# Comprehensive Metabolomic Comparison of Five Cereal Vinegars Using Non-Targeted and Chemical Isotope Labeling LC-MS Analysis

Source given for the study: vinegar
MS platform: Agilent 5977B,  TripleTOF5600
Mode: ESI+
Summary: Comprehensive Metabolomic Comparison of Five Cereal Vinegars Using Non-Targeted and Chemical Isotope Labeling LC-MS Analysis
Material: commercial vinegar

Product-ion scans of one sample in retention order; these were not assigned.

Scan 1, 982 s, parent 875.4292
m/z: 597.303; Int: 100 / m/z: 875.423; Int: 25 / m/z: 183.150; Int: 23 / m/z: 387.166; Int: 19 / m/z: 484.221; Int: 18 / m/z: 569.317; Int: 18 / m/z: 279.130; Int: 16 / m/z: 330.219; Int: 9 / m/z: 489.284; Int: 9 / m/z: 569.288; Int: 8

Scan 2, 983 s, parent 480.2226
m/z: 291.122; Int: 100 / m/z: 231.098; Int: 28 / m/z: 216.060; Int: 11 / m/z: 480.224; Int: 5 / m/z: 159.071; Int: 4 / m/z: 158.074; Int: 4 / m/z: 187.076; Int: 4 / m/z: 171.082; Int: 3

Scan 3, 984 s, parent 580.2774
m/z: 580.284; Int: 100 / m/z: 467.205; Int: 22 / m/z: 120.086; Int: 20 / m/z: 467.179; Int: 15 / m/z: 382.148; Int: 13 / m/z: 472.056; Int: 11 / m/z: 421.192; Int: 10 / m/z: 233.157; Int: 10 / m/z: 233.173; Int: 10 / m/z: 86.098; Int: 2

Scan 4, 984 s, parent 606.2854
m/z: 606.278; Int: 100 / m/z: 493.219; Int: 20 / m/z: 396.132; Int: 16 / m/z: 493.180; Int: 12 / m/z: 396.160; Int: 8 / m/z: 493.199; Int: 6 / m/z: 294.070; Int: 2 / m/z: 226.121; Int: 1

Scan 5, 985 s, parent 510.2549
m/z: 464.254; Int: 100 / m/z: 510.253; Int: 93 / m/z: 338.272; Int: 53 / m/z: 250.998; Int: 17 / m/z: 492.198; Int: 16 / m/z: 197.125; Int: 15 / m/z: 240.132; Int: 6

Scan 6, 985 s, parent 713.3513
m/z: 358.199; Int: 100 / m/z: 337.146; Int: 85 / m/z: 505.273; Int: 82 / m/z: 582.276; Int: 54 / m/z: 451.240; Int: 39 / m/z: 338.147; Int: 35 / m/z: 227.095; Int: 35 / m/z: 713.351; Int: 33 / m/z: 263.142; Int: 28 / m/z: 227.114; Int: 26

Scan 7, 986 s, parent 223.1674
m/z: 190.998; Int: 100 / m/z: 207.028; Int: 62 / m/z: 133.012; Int: 15 / m/z: 162.968; Int: 14 / m/z: 118.997; Int: 13 / m/z: 164.984; Int: 11 / m/z: 175.980; Int: 10 / m/z: 160.952; Int: 7 / m/z: 73.049; Int: 7 / m/z: 75.030; Int: 6

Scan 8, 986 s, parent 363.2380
m/z: 291.209; Int: 100 / m/z: 217.060; Int: 62 / m/z: 240.897; Int: 52 / m/z: 167.062; Int: 43 / m/z: 155.088; Int: 31 / m/z: 310.197; Int: 29 / m/z: 274.183; Int: 28 / m/z: 274.209; Int: 28 / m/z: 119.085; Int: 27 / m/z: 99.078; Int: 25

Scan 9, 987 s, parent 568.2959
m/z: 360.198; Int: 100 / m/z: 361.191; Int: 35 / m/z: 355.163; Int: 26 / m/z: 568.288; Int: 22 / m/z: 263.148; Int: 19 / m/z: 181.100; Int: 18 / m/z: 551.224; Int: 16 / m/z: 309.157; Int: 16 / m/z: 281.167; Int: 12 / m/z: 280.164; Int: 12

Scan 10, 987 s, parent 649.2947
m/z: 649.298; Int: 100 / m/z: 263.138; Int: 74 / m/z: 215.135; Int: 46 / m/z: 631.186; Int: 25 / m/z: 86.096; Int: 21 / m/z: 435.251; Int: 20 / m/z: 631.277; Int: 16 / m/z: 120.086; Int: 14 / m/z: 70.063; Int: 5

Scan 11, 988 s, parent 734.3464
m/z: 734.353; Int: 100 / m/z: 587.269; Int: 18 / m/z: 490.232; Int: 11 / m/z: 444.210; Int: 8 / m/z: 587.293; Int: 7 / m/z: 444.233; Int: 2 / m/z: 359.134; Int: 2

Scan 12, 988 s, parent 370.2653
m/z: 257.180; Int: 100 / m/z: 70.074; Int: 13 / m/z: 126.049; Int: 12 / m/z: 224.073; Int: 4 / m/z: 70.065; Int: 2
